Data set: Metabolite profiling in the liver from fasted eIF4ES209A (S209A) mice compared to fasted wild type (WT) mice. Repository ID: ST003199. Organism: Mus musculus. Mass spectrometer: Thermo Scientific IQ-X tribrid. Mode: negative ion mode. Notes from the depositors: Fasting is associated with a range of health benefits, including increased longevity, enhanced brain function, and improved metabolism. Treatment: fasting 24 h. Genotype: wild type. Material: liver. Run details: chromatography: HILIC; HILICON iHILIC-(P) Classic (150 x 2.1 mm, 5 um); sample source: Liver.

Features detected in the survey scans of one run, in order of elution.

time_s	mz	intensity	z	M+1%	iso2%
523	335.966	2.5e4	-	-	-
523	254.913	1.8e4	-	-	-
523	630.119	1.6e4	1	40	-
524	158.925	9.9e4	-	-	-
524	853.052	8.0e4	1	22	-
524	390.901	6.9e4	-	-	-
524	621.976	6.0e4	1	14	-
524	314.905	4.4e4	-	-	-
524	290.968	3.7e4	-	-	-
524	163.025	3.6e4	-	-	-
524	275.018	3.2e4	-	-	-
524	991.210	2.9e4	1	38	-
524	294.928	2.8e4	-	-	-
524	132.946	2.7e4	-	-	-
524	643.947	2.7e4	-	-	-
524	404.054	2.4e4	-	-	-
524	106.505	2.0e4	-	-	-
524	618.086	1.8e4	1	23	-
524	106.508	1.6e4	-	-	-
524	412.869	1.6e4	-	-	-
524	665.018	1.5e4	-	-	-
524	719.953	1.5e4	-	-	-
524	629.896	1.5e4	-	-	-
524	741.925	1.4e4	-	-	-
526	331.574	3.5e4	2	47	-
526	231.028	3.4e4	-	-	-
526	216.929	3.2e4	-	-	-
526	358.097	1.8e4	-	-	-
526	622.069	1.5e4	-	-	-
526	760.085	1.5e4	-	-	-
527	230.997	1.1e5	1	11	-
527	279.072	3.6e4	-	-	-
527	329.005	1.4e4	-	-	-
529	261.109	1.9e4	-	-	-
529	316.044	1.6e4	-	-	-
531	133.008	4.7e4	-	-	-
532	274.025	4.5e4	-	-	-
534	420.022	7.6e4	-	-	-
534	302.065	3.6e4	-	-	-
534	331.948	2.9e4	-	-	-
535	96.972	1.7e5	-	-	-
535	303.131	1.4e5	1	6	-
535	73.029	8.2e4	-	-	-
535	348.026	7.2e4	-	-	-
535	755.075	7.0e4	1	23	-
535	78.961	6.1e4	-	-	-
535	142.051	6.0e4	-	-	-
535	196.895	5.9e4	-	-	-
535	72.993	5.9e4	-	-	-
535	610.166	4.2e4	1	19	-
535	314.019	3.7e4	-	-	-
535	97.029	3.4e4	-	-	-
535	383.113	2.9e4	-	-	-
535	118.952	2.7e4	-	-	-
535	306.940	2.5e4	-	-	-
535	119.976	2.4e4	-	-	-
535	412.883	2.3e4	-	-	-
535	266.088	2.3e4	-	-	-
535	377.034	2.2e4	-	-	-
535	198.017	2.2e4	-	-	-
535	145.051	1.9e4	-	-	-
535	376.107	1.9e4	-	-	-
535	136.962	1.8e4	-	-	-
535	144.067	1.7e4	-	-	-
535	227.033	1.7e4	-	-	-
535	291.120	1.6e4	-	-	-
535	225.017	1.6e4	-	-	-
535	854.272	1.5e4	-	-	-
535	230.991	1.5e4	-	-	-
535	285.120	1.4e4	-	-	-
535	171.103	1.4e4	-	-	-
535	198.918	1.4e4	-	-	-
535	154.087	1.4e4	-	-	-
535	319.037	1.3e4	-	-	-
537	422.026	1.2e5	-	-	-
537	75.009	1.2e5	-	-	-
537	356.999	1.0e5	-	-	-
537	221.060	1.0e5	1	11	-
537	98.967	4.0e4	-	-	-
537	560.140	3.6e4	-	-	-
537	288.120	2.2e4	-	-	-
537	351.104	1.9e4	-	-	-
537	101.026	1.3e4	-	-	-
538	467.044	2.0e4	-	-	-
538	519.052	1.8e4	-	-	-
538	279.567	1.6e4	-	-	-
540	404.014	1.6e5	1	12	-
540	79.957	3.0e4	-	-	-
540	456.022	2.1e4	-	-	-
540	261.038	1.9e4	-	-	-
540	361.008	1.4e4	-	-	-
541	411.059	2.7e4	-	-	-
541	265.057	2.7e4	-	-	-
541	224.033	1.4e4	-	-	-
543	387.118	1.5e5	1	14	-
543	189.052	2.7e4	-	-	-
543	365.120	1.7e4	-	-	-
543	135.024	1.6e4	-	-	-
543	891.113	1.6e4	-	-	-
543	122.976	1.4e4	-	-	-
